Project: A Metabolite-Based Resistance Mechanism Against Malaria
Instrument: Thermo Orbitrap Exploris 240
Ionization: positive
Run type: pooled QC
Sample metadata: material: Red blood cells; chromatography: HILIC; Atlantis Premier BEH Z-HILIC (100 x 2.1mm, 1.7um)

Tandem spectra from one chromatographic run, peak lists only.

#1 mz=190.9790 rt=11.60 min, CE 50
43.5147 | 86%
58.6035 | 97%
82.9779 | 87%
111.3583 | 81%
129.7833 | 79%
168.0672 | 97%
184.9533 | 100%

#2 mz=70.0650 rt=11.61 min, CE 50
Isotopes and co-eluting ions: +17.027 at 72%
56.5703 | 18%
70.0650 | 100%

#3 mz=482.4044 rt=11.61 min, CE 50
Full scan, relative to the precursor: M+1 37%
55.0614 | 83%
59.1243 | 83%
84.7011 | 76%
89.0594 | 100%
107.8844 | 75%

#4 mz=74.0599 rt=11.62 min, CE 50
46.0650 | 100%
74.0600 | 5%

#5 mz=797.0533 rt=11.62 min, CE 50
84.0806 | 59%
86.0967 | 48%
94.1048 | 32%
110.0710 | 100%
186.9686 | 35%

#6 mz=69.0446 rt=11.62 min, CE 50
41.9741 | 11%
69.0446 | 100%

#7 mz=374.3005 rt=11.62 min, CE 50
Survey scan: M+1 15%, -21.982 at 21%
63.2305 | 88%
63.3179 | 100%
71.2696 | 92%
72.4592 | 99%
91.7713 | 82%
95.5656 | 85%

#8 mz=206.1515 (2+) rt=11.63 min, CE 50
58.0651 | 28%
59.0729 | 2%
60.0807 | 9%
70.0651 | 16%
84.0807 | 28%
128.1072 | 3%
138.0912 | 4%
143.1545 | 2%
183.1491 | 3%
184.1573 | 4%
195.1484 | 1%
206.1519 | 100%
240.1709 | 2%
241.1547 | 10%

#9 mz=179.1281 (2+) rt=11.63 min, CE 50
58.0652 | 13%
60.0809 | 12%
61.8263 | 6%
67.0543 | 26%
70.0651 | 45%
84.0808 | 100%
85.0651 | 13%
92.0784 | 22%
124.0760 | 13%
138.8167 | 6%
142.0872 | 9%
147.6129 | 20%
152.0699 | 37%
169.0973 | 12%
179.1285 | 33%
183.1498 | 15%
228.1703 | 36%
229.1542 | 31%
340.2210 | 10%

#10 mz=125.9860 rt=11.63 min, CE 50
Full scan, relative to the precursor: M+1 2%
84.9599 | 47%
105.0353 | 33%
108.0446 | 100%

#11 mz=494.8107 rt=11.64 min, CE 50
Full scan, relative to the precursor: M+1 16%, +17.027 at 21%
76.6547 | 95%
140.6317 | 100%
221.2613 | 90%
258.5114 | 86%
279.3327 | 87%
316.0095 | 94%

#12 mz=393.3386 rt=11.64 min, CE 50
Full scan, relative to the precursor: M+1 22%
115.4029 | 21%
322.2524 | 100%
329.3629 | 18%
349.0186 | 21%

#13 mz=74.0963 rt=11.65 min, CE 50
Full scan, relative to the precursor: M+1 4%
46.0650 | 11%
74.0964 | 100%

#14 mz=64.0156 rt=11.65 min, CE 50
55.1407 | 100%
56.2277 | 98%
56.4565 | 87%
60.4542 | 98%

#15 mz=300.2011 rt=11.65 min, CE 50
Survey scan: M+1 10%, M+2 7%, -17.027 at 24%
51.6050 | 96%
63.0137 | 93%
95.2615 | 100%
117.0731 | 86%
292.8243 | 97%

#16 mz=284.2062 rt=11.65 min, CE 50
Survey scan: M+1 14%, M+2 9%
72.8375 | 100%
90.0844 | 81%
102.4135 | 92%
253.2066 | 74%

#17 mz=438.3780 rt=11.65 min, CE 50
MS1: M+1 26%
64.3292 | 97%
145.5420 | 72%
147.2320 | 71%
228.4237 | 100%
265.1153 | 88%
284.7197 | 85%
349.3487 | 79%

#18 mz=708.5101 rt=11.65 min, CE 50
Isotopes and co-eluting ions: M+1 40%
99.0601 | 31%
159.9956 | 35%
327.0782 | 62%
407.1824 | 37%
495.2703 | 100%
551.3315 | 91%
607.3811 | 49%
639.9624 | 36%

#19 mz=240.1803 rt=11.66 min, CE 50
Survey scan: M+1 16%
58.0650 | 100%
84.0491 | 63%
97.0770 | 52%
137.9022 | 59%

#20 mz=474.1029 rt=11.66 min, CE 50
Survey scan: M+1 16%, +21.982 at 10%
109.5741 | 24%
116.7022 | 27%
117.9848 | 22%
184.0740 | 100%
394.0570 | 28%

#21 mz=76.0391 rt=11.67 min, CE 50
43.0435 | 99%
61.6994 | 100%

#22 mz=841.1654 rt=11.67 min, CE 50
1072.6265 | 89%
3518.6499 | 100%

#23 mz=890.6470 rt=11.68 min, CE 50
110.0712 | 100%
160.9890 | 24%
165.1010 | 26%
493.1822 | 24%
866.8965 | 24%

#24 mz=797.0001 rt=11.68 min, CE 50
1027.6564 | 98%
1271.8969 | 79%
4184.9131 | 100%

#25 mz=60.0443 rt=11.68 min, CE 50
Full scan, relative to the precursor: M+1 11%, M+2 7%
42.0337 | 2%
43.0178 | 36%
60.0443 | 100%

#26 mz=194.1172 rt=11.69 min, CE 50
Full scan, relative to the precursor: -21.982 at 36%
46.0195 | 8%
58.0651 | 25%
107.0495 | 23%
135.0439 | 100%
194.1172 | 65%

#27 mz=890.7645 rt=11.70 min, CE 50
494.0251 | 88%
751.4374 | 92%
829.4348 | 100%

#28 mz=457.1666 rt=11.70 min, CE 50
50.6597 | 74%
76.3208 | 75%
101.7530 | 79%
105.1067 | 71%
105.2749 | 69%
131.7252 | 100%

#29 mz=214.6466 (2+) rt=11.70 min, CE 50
51.9178 | 60%
56.4591 | 57%
57.7887 | 57%
78.8574 | 69%
84.0806 | 73%
96.6755 | 69%
125.5570 | 58%
200.7769 | 59%
294.2174 | 100%
316.5222 | 60%
366.4943 | 58%
374.9761 | 66%

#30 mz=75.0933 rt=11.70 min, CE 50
46.0650 | 100%
47.0683 | 79%
47.0970 | 25%
49.3871 | 25%
51.3505 | 23%
62.2130 | 29%
72.4268 | 26%

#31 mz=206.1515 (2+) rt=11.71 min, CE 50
58.0650 | 24%
59.0729 | 1%
60.0807 | 7%
70.0650 | 15%
84.0806 | 27%
85.0648 | 1%
98.0963 | 1%
128.1073 | 3%
138.0915 | 3%
143.1541 | 1%
183.1492 | 3%
184.1563 | 4%
195.1490 | 1%
206.1518 | 100%
240.1705 | 2%
241.1543 | 10%

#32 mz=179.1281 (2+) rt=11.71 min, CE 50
56.0495 | 6%
58.0652 | 12%
59.0730 | 11%
60.0809 | 11%
67.0541 | 23%
70.0651 | 50%
84.0807 | 100%
85.0649 | 13%
92.0782 | 22%
95.0493 | 5%
96.0810 | 8%
97.0888 | 6%
124.0759 | 11%
125.0842 | 5%
142.0862 | 9%
147.6123 | 31%
152.0704 | 32%
169.0977 | 9%
179.1288 | 33%
183.1492 | 19%
228.1703 | 40%
229.1536 | 27%
340.2235 | 13%

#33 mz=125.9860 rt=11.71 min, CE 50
42.8002 | 41%
42.9515 | 44%
83.5348 | 49%
94.6605 | 51%
108.0444 | 100%

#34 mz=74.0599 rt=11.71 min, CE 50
46.0650 | 100%

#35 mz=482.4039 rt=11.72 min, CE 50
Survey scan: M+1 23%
60.9769 | 94%
70.1266 | 76%
70.1894 | 85%
89.0597 | 100%
89.3059 | 89%
127.8023 | 79%
160.5653 | 77%
233.7260 | 83%
269.5730 | 88%

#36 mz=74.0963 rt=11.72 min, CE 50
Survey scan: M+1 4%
46.0651 | 10%
74.0964 | 100%

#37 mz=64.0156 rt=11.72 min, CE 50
42.8722 | 100%

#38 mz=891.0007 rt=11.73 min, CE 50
110.0714 | 100%
120.0815 | 36%
129.1021 | 44%
356.8188 | 28%
456.2654 | 26%
480.3534 | 28%

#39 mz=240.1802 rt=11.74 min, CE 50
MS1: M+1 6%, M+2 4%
58.0651 | 100%
95.1814 | 45%
219.2523 | 55%

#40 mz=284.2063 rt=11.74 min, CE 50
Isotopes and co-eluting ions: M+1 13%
61.2212 | 100%
71.0621 | 88%
94.6369 | 90%
110.7818 | 98%
128.9745 | 92%
153.6509 | 86%

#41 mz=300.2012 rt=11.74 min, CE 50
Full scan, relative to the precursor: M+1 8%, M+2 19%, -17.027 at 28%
50.7613 | 97%
52.9200 | 82%
61.5902 | 84%
63.9517 | 84%
95.4939 | 81%
117.5711 | 100%

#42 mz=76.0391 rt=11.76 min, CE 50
47.6639 | 85%
58.0652 | 100%
60.4408 | 94%

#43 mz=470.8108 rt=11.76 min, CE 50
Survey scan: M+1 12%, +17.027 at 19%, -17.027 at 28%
53.2570 | 83%
56.1606 | 100%
63.0709 | 87%
77.5263 | 93%
91.8875 | 88%
97.4246 | 79%
98.6044 | 79%
100.0988 | 87%
100.5437 | 76%

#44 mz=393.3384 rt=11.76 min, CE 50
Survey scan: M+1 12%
55.6964 | 19%
71.5698 | 15%
94.2672 | 14%
97.2428 | 16%
104.2889 | 14%
322.2531 | 100%

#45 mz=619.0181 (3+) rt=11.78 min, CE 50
153.6617 | 99%
242.3393 | 100%
263.8861 | 88%
271.2405 | 84%
1604.9366 | 94%
1821.8748 | 95%

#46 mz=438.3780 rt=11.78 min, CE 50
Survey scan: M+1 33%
51.4163 | 91%
64.6674 | 86%
155.3239 | 86%
159.6484 | 89%
312.6169 | 85%
364.9711 | 100%

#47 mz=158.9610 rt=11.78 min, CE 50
40.8438 | 46%
49.6417 | 43%
72.0809 | 100%
96.9027 | 52%

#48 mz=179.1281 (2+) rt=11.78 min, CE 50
58.0652 | 9%
59.0729 | 8%
60.0807 | 9%
67.0542 | 23%
70.0651 | 35%
84.0807 | 100%
85.0647 | 15%
92.0780 | 17%
96.0805 | 9%
97.0883 | 7%
124.0756 | 9%
141.1020 | 6%
142.0859 | 7%
147.6124 | 27%
152.0705 | 27%
169.0975 | 7%
179.1283 | 45%
183.1490 | 15%
228.1705 | 38%
229.1537 | 30%
340.2239 | 14%

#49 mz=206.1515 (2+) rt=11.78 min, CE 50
58.0650 | 37%
59.0729 | 2%
60.0807 | 11%
70.0650 | 22%
84.0807 | 39%
98.0782 | 2%
98.0963 | 2%
128.1066 | 4%
138.0909 | 5%
143.1543 | 2%
161.6280 | 2%
183.1497 | 4%
184.1569 | 8%
195.1490 | 2%
197.1461 | 2%
206.1518 | 100%
240.1699 | 3%
241.1545 | 14%

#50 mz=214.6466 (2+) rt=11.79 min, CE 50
67.0545 | 36%
70.0651 | 53%
84.0808 | 100%
90.0546 | 32%
92.0777 | 38%
114.4110 | 25%
124.0763 | 28%
152.0704 | 32%
171.9066 | 28%
228.1714 | 46%
294.2171 | 42%
298.4418 | 25%

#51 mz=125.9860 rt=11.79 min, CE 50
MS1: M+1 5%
44.1474 | 36%
45.8030 | 36%
47.4414 | 35%
66.4641 | 32%
84.9599 | 43%
108.0441 | 100%
